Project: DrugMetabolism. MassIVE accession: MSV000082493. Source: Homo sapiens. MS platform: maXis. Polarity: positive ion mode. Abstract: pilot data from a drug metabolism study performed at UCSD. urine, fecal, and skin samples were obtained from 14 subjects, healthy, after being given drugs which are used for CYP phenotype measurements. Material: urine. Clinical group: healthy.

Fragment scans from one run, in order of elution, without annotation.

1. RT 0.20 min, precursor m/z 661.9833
90.9722 91
122.9227 85
258.8984 87
288.9175 96
304.8918 114
322.8684 84
418.8834 90
622.0234 92
659.9834 999
661.9840 207

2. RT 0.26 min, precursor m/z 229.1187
114.0620 89
115.0661 98
132.0642 207
141.9548 38
156.0744 42
169.0313 103
169.9335 53
173.0802 60
214.0715 53
229.1184 999

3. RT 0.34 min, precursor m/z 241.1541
165.0596 55
168.0872 57
179.0703 21
195.0767 19
196.0845 86
220.9833 22
222.0963 22
224.0532 20
234.9791 19
241.1546 999

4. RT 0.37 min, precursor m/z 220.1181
130.0588 47
136.9187 47
148.0597 167
156.9512 65
171.0395 67
172.9474 78
173.0538 58
177.0089 54
196.9181 51
220.1156 999

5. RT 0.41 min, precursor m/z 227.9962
142.0850 569
148.0368 741
149.0480 177
157.0690 626
167.0550 239
181.0715 602
185.0661 999
199.0851 220
209.0636 277
227.9936 354

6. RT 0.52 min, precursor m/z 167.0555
84.9542 99
102.9676 33
106.0178 35
124.0516 219
141.0210 70
143.9970 45
147.9867 52
148.0384 183
150.0321 38
167.0553 999

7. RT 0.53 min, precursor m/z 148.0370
106.0300 62
106.9837 62
129.0152 145
130.0295 44
148.0377 999

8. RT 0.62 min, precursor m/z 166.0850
120.0775 999
121.0801 54
131.0440 30
149.0584 75
166.0851 552

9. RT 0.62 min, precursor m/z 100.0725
96.5303 42
100.0724 999

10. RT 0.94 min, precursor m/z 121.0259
120.0438 153
120.0773 46
121.0261 999

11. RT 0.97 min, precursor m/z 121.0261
92.0462 30
96.9911 26
121.0261 999

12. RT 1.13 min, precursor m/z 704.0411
295.1278 56
582.8632 52
593.8928 41
594.8401 34
602.0226 34
603.0028 54
643.8345 34
644.0107 999
645.0229 163
645.0651 75

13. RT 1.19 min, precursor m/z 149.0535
105.0319 999
121.0610 392
132.0010 392

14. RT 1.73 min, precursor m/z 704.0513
84.9076 39
393.9363 41
494.7742 39
504.9646 36
524.7357 37
604.0283 47
625.3862 36
644.0101 999
644.1412 37
645.0206 161

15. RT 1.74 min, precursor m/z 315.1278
105.0290 198
149.0590 999
150.0621 183
154.9430 65
190.9095 59
202.9570 77
214.8951 62
271.9828 71
273.8813 80
313.2065 71

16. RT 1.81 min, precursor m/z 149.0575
88.9477 53
89.0567 61
105.0247 58
130.0026 93
146.0379 79
149.0606 999

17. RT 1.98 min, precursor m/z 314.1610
105.0298 82
149.0578 999
150.0606 205
196.9627 48
209.0942 55
218.9386 48
224.0705 44
252.9684 46
284.9653 49
314.1629 230

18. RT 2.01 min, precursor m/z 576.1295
180.0632 149
192.0335 153
218.0058 99
236.0232 267
254.0346 112
327.1060 110
397.0688 657
398.0784 136
415.0822 999
416.0837 306

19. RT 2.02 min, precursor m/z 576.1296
174.0210 85
192.0228 74
236.0179 96
254.0394 109
272.0459 120
397.0698 343
398.0453 95
399.0872 83
415.0787 999
416.0832 376

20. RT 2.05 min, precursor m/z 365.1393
140.9175 72
175.0789 91
189.0497 97
192.1037 72
202.0494 110
239.0119 126
309.6944 97
322.0674 66
322.9058 69
365.1374 999

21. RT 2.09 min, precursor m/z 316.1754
86.0907 44
105.0327 97
149.0588 999
150.0602 172
222.0046 46
234.9228 52
239.1551 51
257.1011 49
279.1291 49
316.1788 541

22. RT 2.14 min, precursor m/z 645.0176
132.0634 536
271.1087 536
331.8432 560
401.0858 658
438.9828 731
451.0714 682
467.1151 780
508.8770 999
519.0139 609
538.6743 950

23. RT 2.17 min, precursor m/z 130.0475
84.0395 332
85.0481 16
86.0081 16
86.0926 15
102.0513 44
130.0475 999

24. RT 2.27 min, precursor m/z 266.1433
107.0454 232
123.0496 383
130.0471 999
144.1011 276
147.0725 267
152.0280 214
169.0541 214
207.0605 740
220.0928 259
224.9817 214

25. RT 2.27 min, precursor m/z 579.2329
171.1104 49
238.1214 46
265.1161 999
266.1180 105
308.0055 51
337.1033 281
338.1077 62
338.3121 49
461.9109 46
505.4410 59

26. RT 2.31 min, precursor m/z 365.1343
86.0935 92
120.0617 71
131.0632 87
241.9619 131
291.0450 84
301.0319 71
328.8871 68
361.9755 79
363.1593 139
365.1339 999

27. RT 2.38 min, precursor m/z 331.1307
136.0744 112
149.0568 999
150.0663 136
150.0887 133
151.0992 312
168.1012 154
198.0607 490
212.0588 121
233.0794 176
331.1281 203

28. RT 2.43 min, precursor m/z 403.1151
85.0969 36
140.0153 40
181.0783 65
196.0631 37
199.0848 169
209.0691 130
227.0805 999
228.0786 111
360.9486 42
381.0164 39

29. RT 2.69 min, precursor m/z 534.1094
273.0763 53
291.0559 61
311.0655 44
340.0653 340
341.0731 87
342.0667 142
358.0788 134
360.0829 63
512.9574 48
534.1060 999

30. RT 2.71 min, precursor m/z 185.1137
123.1177 89
127.0885 97
160.9853 103
163.0011 78
163.1163 267
169.0479 56
179.0198 86
181.1218 103
181.9427 83
185.1137 999

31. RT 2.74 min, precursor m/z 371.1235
133.1054 100
190.0829 999
204.0195 126
220.0391 380
221.0323 447
316.9559 98
344.0620 98
349.0122 145
369.1479 109
371.1234 994

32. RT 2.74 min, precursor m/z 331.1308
105.0275 14
149.0570 105
259.1397 19
271.1430 28
283.1293 44
287.0736 15
298.1605 20
315.3222 15
316.1018 15
331.1292 999

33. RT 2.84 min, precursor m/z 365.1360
150.0884 133
152.0888 171
153.0901 109
184.0964 109
198.0522 69
214.0512 121
220.9830 62
262.9738 66
271.9275 88
365.1362 999

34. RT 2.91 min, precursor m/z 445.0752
147.1024 92
182.0620 999
183.0634 102
253.1847 104
266.1215 97
285.1469 115
295.9077 76
300.1692 348
365.1190 348
366.1159 90

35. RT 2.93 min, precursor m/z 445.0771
151.0994 97
182.0622 999
183.0643 114
184.0553 73
253.1741 53
285.1407 60
299.1590 67
300.1689 131
365.1177 360
366.1196 75

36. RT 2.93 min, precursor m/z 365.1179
105.0305 529
165.0879 382
180.1015 999
187.0828 544
198.0565 470
228.0041 500
273.9098 470
305.2019 470
315.1013 382
363.2123 426

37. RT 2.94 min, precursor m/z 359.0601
123.0227 34
163.0748 32
180.1542 38
195.0277 33
254.9344 34
273.0623 69
297.0613 44
299.0615 33
315.0723 61
359.0595 999

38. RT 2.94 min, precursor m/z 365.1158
149.0900 666
229.1405 537
251.1845 462
253.2001 481
277.1776 518
284.1477 462
285.1848 481
303.9810 537
306.0791 481
363.1043 999

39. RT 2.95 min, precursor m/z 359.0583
163.0735 78
175.0652 36
197.0381 37
273.0620 104
275.0663 36
297.0571 60
300.1183 45
315.0342 42
315.0628 41
359.0569 999

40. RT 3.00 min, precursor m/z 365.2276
120.0775 474
121.0657 542
144.1015 508
149.0831 457
185.0275 491
224.1710 525
305.2410 694
311.1896 508
329.2123 999
347.2256 678

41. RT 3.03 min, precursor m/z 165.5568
87.0430 367
100.0585 397
103.0258 852
125.0535 382
125.9794 323
126.0629 999
148.0690 529
156.0704 426
161.9980 279
162.9366 338

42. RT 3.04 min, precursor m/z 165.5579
84.9555 339
100.0605 610
111.0123 423
114.0280 542
117.0442 390
138.0707 339
143.9961 339
148.0742 559
148.1314 322
157.0444 999

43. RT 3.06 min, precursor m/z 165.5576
84.9558 999
124.0844 266
124.9957 247
125.0549 181
138.0113 200
148.0770 371

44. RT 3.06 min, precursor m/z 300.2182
81.0636 70
85.0261 135
142.9389 73
156.1367 68
166.0852 87
178.0791 87
190.9542 73
208.9952 70
241.1430 371
300.2215 999

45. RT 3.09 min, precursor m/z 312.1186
79.0549 64
85.0203 113
121.0943 46
229.0585 47
251.1252 151
252.1208 68
255.0927 41
303.1570 50
310.2031 999
312.1198 823

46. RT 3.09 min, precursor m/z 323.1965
75.0892 115
159.0722 77
174.0318 80
209.0538 68
227.1420 268
261.0756 71
287.2200 77
288.9827 74
296.9305 136
323.1976 999

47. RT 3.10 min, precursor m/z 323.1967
162.9994 42
165.0791 50
212.0529 37
215.1611 68
227.1228 37
228.1453 67
262.1375 67
263.1476 43
281.9090 57
323.1967 999

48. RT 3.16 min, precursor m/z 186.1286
83.0802 68
89.0376 121
127.0899 174
145.1012 93
146.1041 68
163.1140 999
165.0874 71
174.9720 73
181.1228 124
186.1305 209

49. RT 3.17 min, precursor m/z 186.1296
89.0358 98
128.0905 82
145.1032 192
146.1049 53
146.9483 51
160.0677 82
163.1139 999
163.9434 92
181.1242 225
186.1292 145

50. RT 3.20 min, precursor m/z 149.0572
80.9874 74
105.0290 84
106.9639 42
113.9641 84
130.0048 110
132.0318 47
139.0490 74
149.0572 999

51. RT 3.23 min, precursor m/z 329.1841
105.0315 122
149.0572 267
246.9692 101
286.8864 101
287.1053 101
289.1249 88
294.2131 91
310.8970 115
314.0899 122
329.1867 999

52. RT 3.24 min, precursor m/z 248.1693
86.9701 39
112.1166 42
135.1150 149
153.1288 152
154.1271 39
171.1345 82
231.1418 999
232.1399 87
244.9346 39
248.1682 169

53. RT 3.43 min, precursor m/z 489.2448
199.0223 750
200.0244 86
225.1718 78
265.0128 94
313.2169 359
331.2252 222
345.1544 72
402.9255 83
423.0407 91
489.2505 999

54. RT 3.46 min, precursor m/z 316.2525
85.0245 99
105.0314 93
149.0575 999
149.0786 223
150.0605 195
213.0040 90
262.1208 105
270.9231 84
314.2334 108
316.2495 715

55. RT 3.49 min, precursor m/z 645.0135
338.0821 558
343.0391 650
459.0786 697
473.2506 627
491.3885 627
528.9954 813
557.9890 581
579.4114 720
602.0199 720
645.0129 999

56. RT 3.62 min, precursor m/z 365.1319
149.0161 446
216.1137 744
249.1122 489
258.0071 999
297.1401 531
319.1508 489
322.9247 446
325.0935 467
340.8857 467
363.2209 638

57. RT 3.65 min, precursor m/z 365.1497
300.8644 723
311.9119 896
313.9913 689
321.1980 723
340.9469 689
347.0760 620
363.2125 999

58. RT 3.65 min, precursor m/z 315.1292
123.1143 85
136.9610 101
149.0593 999
166.0109 98
173.9795 95
194.9892 70
213.0092 104
221.0162 76
230.9116 82
265.0098 73

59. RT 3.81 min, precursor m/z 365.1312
179.0968 999
181.0782 461
191.9885 640
243.1034 486
244.1101 589
257.9299 948
281.1069 717
282.8940 461
309.0426 640
321.1157 691

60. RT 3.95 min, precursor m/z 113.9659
90.9117 369
90.9437 999
108.9490 630

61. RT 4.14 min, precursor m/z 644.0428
192.0405 945
352.2159 648
488.8011 783
500.9493 675
522.0737 810
552.0219 999
577.0201 702
581.9174 702
602.9484 972
641.0053 972

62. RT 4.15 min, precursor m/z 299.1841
111.1132 53
169.9790 46
184.9725 33
195.1328 44
213.1345 46
253.1688 35
254.9318 35
256.9590 33
284.3026 37
299.1827 999

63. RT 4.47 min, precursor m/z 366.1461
198.9911 970
274.9753 771
280.9535 885
286.8797 827
295.8772 999
296.1982 485
321.1196 799

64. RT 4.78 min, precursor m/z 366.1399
163.0813 344
181.0777 999
228.0616 344
237.1069 344
248.0132 344
284.1491 531
293.8136 375
307.1537 578
322.1610 375
346.9979 422

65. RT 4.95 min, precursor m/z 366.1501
191.9576 915
261.8946 999
323.8325 874
329.1392 832
329.2786 666

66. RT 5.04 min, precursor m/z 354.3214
79.0136 74
121.0667 121
162.8992 82
313.2978 200
314.2960 149
331.3016 999
332.3126 334
349.3036 72
352.2491 82
354.3219 290

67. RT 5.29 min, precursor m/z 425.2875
90.9746 42
180.9988 47
200.9546 55
240.9954 52
266.8443 60
270.9886 52
291.2307 75
425.2872 999

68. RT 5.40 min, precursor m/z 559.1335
225.0597 113
281.0493 23
287.0104 31
299.0825 24
300.0685 24
350.8723 23
358.8795 28
372.1027 41
374.0962 85
559.1319 999

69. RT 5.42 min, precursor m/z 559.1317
223.0610 37
224.0694 20
225.0591 48
299.0678 22
356.0703 40
357.0687 53
371.0994 23
373.0960 65
374.0967 40
559.1309 999

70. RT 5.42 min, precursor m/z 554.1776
223.0626 841
225.0401 298
297.0836 261
299.0611 497
355.0728 911
356.0714 289
371.1025 999
372.0998 515
373.0956 342
551.6297 430

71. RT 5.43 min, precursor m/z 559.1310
195.0544 33
251.9552 42
268.9946 55
276.8507 33
301.0659 33
357.0705 53
371.0980 56
373.0994 69
551.5189 35
559.1323 999

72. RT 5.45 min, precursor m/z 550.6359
198.9989 98
244.8258 76
251.1653 81
295.0882 67
335.2350 67
355.0563 76
531.3702 70
535.2968 118
547.4003 70
550.6294 999

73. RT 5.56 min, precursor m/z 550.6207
215.1422 63
268.1595 60
294.9019 70
314.0630 58
323.1450 63
381.3007 68
487.8810 58
542.7189 68
546.2717 58
550.6272 999

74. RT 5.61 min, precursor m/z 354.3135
93.0313 118
95.0110 130
113.0793 112
131.0877 195
143.0881 99
313.2831 130
315.2902 105
331.3039 999
332.3046 164
354.3154 298

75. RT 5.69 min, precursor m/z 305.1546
111.0463 70
123.1135 60
219.8793 63
232.8747 73
234.8983 70
246.0380 63
253.9037 85
281.9036 63
287.1110 79
305.1566 999

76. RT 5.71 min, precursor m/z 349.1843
184.8806 54
198.0597 75
282.8815 70
284.8934 55
303.8277 68
308.9076 57
331.3143 70
347.1812 91
347.2898 60
349.1849 999

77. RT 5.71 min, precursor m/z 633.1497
223.0615 84
224.0641 66
225.0588 73
355.0685 49
357.0676 123
371.1042 82
373.0999 340
374.1088 57
447.1139 50
633.1467 999

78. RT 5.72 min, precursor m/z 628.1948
223.0620 466
225.0429 229
285.0093 196
299.0603 292
355.0692 670
356.0728 578
371.1006 999
372.1009 319
373.0959 178
445.1200 278

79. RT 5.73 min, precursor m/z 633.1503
223.0627 45
225.0599 62
355.0735 60
356.0657 71
357.0710 118
372.1047 79
373.0991 175
374.1028 45
447.1189 60
633.1481 999

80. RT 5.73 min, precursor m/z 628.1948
223.0634 630
285.0021 177
297.0827 255
299.0626 215
355.0714 708
356.0708 317
371.1012 999
372.1013 378
373.0983 247
445.1197 288

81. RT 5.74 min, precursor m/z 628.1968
223.0584 190
297.0870 159
355.0711 574
356.0729 254
371.1012 999
372.1019 569
373.1005 162
445.1244 170
446.1176 132
625.0388 193

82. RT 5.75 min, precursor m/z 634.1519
194.1633 136
208.0302 136
249.1435 180
271.2111 175
299.0614 147
302.0667 109
337.1067 169
410.3291 136
575.1281 115
634.1486 999

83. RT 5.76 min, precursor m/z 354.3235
77.0010 82
99.0586 82
117.0714 66
147.0813 94
153.0889 62
295.2842 153
313.2954 326
331.3036 999
332.3045 198
349.3239 69

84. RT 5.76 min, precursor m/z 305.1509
85.0965 436
203.1263 473
209.8988 327
234.8917 418
266.8885 382
279.8820 309
280.9020 999
281.8864 418
282.9034 582
286.0338 382

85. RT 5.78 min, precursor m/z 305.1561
80.9417 54
125.0936 73
215.1189 54
249.2214 61
263.8930 54
280.8982 186
282.9119 66
303.1053 51
303.1491 125
305.1565 999

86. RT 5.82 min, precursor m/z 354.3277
103.0527 117
117.0714 105
131.0856 176
147.0853 110
204.2002 94
295.3003 102
313.2892 224
315.2927 99
331.3027 999
332.3065 278

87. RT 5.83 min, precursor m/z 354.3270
95.0143 94
99.0581 78
121.0634 104
131.0860 166
147.0845 69
295.2849 83
313.2896 219
331.3037 999
332.3062 249
349.3106 78

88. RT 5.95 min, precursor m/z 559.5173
166.0998 56
190.8984 77
237.1106 67
267.9680 64
275.8394 56
337.1150 77
522.3343 59
557.0020 59
557.6490 80
559.5248 999

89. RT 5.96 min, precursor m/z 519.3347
217.0919 108
235.0504 123
291.1176 377
347.1775 999
348.1823 196
403.2425 573
404.2460 172
459.2992 680
460.3137 532
462.3225 137

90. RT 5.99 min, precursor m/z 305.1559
190.0209 76
207.0242 98
235.8914 71
245.9035 65
252.9037 215
262.8889 106
280.9071 101
282.8901 101
283.9044 87
305.1556 999

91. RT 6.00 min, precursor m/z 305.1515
196.9724 408
209.9054 408
230.8816 492
234.8886 717
236.8876 647
236.9120 549
263.8911 436
270.9197 521
280.9003 999
282.8917 675

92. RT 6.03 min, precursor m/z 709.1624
179.1063 52
282.9158 46
304.0795 42
337.1140 43
373.0970 52
415.0394 37
435.3051 52
574.9402 45
707.1660 999
709.1677 495

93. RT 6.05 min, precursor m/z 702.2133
223.0640 386
299.0644 216
355.0683 583
356.0695 290
371.0995 999
372.1031 345
429.0877 345
430.0916 238
445.1184 607
446.1216 243

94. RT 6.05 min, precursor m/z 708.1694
150.0472 49
299.0612 48
357.0615 80
358.0611 70
371.1028 111
372.1017 74
373.0970 108
375.0906 80
447.1148 45
708.1672 999

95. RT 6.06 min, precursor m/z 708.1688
225.0486 74
287.0085 109
358.0977 88
359.0755 85
365.1415 69
366.1339 69
371.0922 62
373.1060 192
446.1322 64
708.1675 999

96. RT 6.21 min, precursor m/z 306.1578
234.8876 247
240.9001 257
251.8993 237
252.9035 326
254.8969 237
264.8828 702
265.9763 237
300.8974 277
304.1620 287
306.1583 999

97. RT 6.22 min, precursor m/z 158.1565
102.0909 478
115.9633 826
133.9719 413
134.9739 999

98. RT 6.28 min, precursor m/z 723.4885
495.2700 173
551.3313 414
552.3380 102
607.3908 619
608.3949 299
663.4584 999
664.4595 615
665.4586 112
685.4488 203
686.4416 145

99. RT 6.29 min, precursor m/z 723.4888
439.2079 122
495.2667 191
551.3295 243
552.3359 112
607.3898 438
608.3884 118
663.4565 999
664.4598 443
665.4509 124
685.4337 260

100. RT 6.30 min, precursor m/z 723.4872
495.2646 172
496.2696 84
551.3292 264
552.3355 74
607.3905 392
608.3870 135
663.4544 999
664.4578 470
685.4364 188
686.4430 74

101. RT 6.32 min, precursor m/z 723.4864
439.2046 62
495.2657 137
551.3275 188
552.3317 97
607.3903 246
608.3970 107
663.4545 999
664.4554 403
665.4598 130
685.4380 212

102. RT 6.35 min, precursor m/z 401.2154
348.9984 118
352.6812 999
353.6768 206
354.1828 178
354.6833 126
360.1889 143
368.0023 104
370.0336 123
378.0038 272
399.3050 148

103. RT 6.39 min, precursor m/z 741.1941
239.0919 299
281.0519 173
299.0634 999
355.0711 170
359.0254 208
415.0355 296
429.0922 250
503.1018 375
504.1133 154
505.1018 224

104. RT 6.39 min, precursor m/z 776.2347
223.0607 273
281.0503 212
299.0605 501
355.0672 679
356.0667 268
359.0309 201
371.1006 999
372.1052 424
429.0892 281
446.1234 230

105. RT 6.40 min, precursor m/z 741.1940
299.0617 999
300.0624 272
355.0697 279
359.0263 316
415.0344 269
429.0907 513
430.0839 173
503.1086 731
504.1113 334
505.1080 221

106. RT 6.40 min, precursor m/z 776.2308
223.0630 272
297.0816 345
299.0645 357
355.0687 835
356.0726 341
371.0990 999
372.1047 544
429.0928 366
445.1194 461
446.1221 334

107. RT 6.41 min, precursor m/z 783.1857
287.0072 121
299.0603 110
357.0678 101
358.0633 95
373.1071 129
374.0980 95
432.1033 91
663.4530 106
781.1865 999
783.1914 517

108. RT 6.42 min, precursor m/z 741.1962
167.0533 326
239.0946 324
299.0621 999
300.0633 474
355.0708 440
359.0279 310
415.0383 438
429.0901 637
503.1067 685
504.1110 365

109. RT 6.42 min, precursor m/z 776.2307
223.0628 244
299.0580 256
355.0656 719
356.0761 390
357.0727 268
359.0228 353
371.1030 999
372.1049 395
429.0943 458
445.1239 424

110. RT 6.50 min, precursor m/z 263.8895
113.0647 83
204.8644 80
228.8789 86
231.1108 83
233.9088 115
235.8952 130
236.1056 80
252.9072 108
253.9177 108
262.1345 999

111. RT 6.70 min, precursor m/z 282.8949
149.1249 145
220.8745 210
230.8546 118
233.9007 164
238.8743 253
243.8895 368
251.9140 135
256.8968 138
261.8933 999
279.9042 641

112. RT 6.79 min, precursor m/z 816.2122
239.0930 309
281.0500 220
299.0607 476
355.0735 999
356.0677 428
357.0676 208
359.0309 190
373.0870 166
429.0850 141
430.0885 176

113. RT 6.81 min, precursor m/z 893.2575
223.0629 213
299.0608 427
355.0728 999
356.0702 318
357.0662 207
371.1004 706
372.1003 386
429.0905 228
445.1205 495
446.1208 230

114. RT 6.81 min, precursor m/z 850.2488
223.0643 452
285.0068 198
299.0643 310
355.0690 999
356.0723 531
357.0711 219
371.1027 939
372.1040 655
429.0876 547
445.1219 399

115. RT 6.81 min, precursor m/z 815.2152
239.0953 374
266.9921 155
281.0482 140
299.0630 355
300.0661 177
355.0707 999
356.0711 383
357.0667 265
429.0902 365
503.1104 228

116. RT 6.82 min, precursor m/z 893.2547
239.0924 240
299.0598 355
355.0701 999
356.0687 779
357.0650 283
371.1033 998
372.1060 418
429.0884 536
445.1222 570
446.1190 363

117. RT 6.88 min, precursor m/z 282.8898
145.0070 103
215.8916 242
231.9034 106
233.8999 159
238.8793 120
243.8873 667
256.8804 199
261.8927 999
279.9067 498
280.8981 129

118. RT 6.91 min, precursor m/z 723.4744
495.2623 116
496.2797 83
551.3342 252
552.3246 108
553.3394 92
607.3896 325
608.3879 174
663.4540 999
664.4529 269
665.4455 123
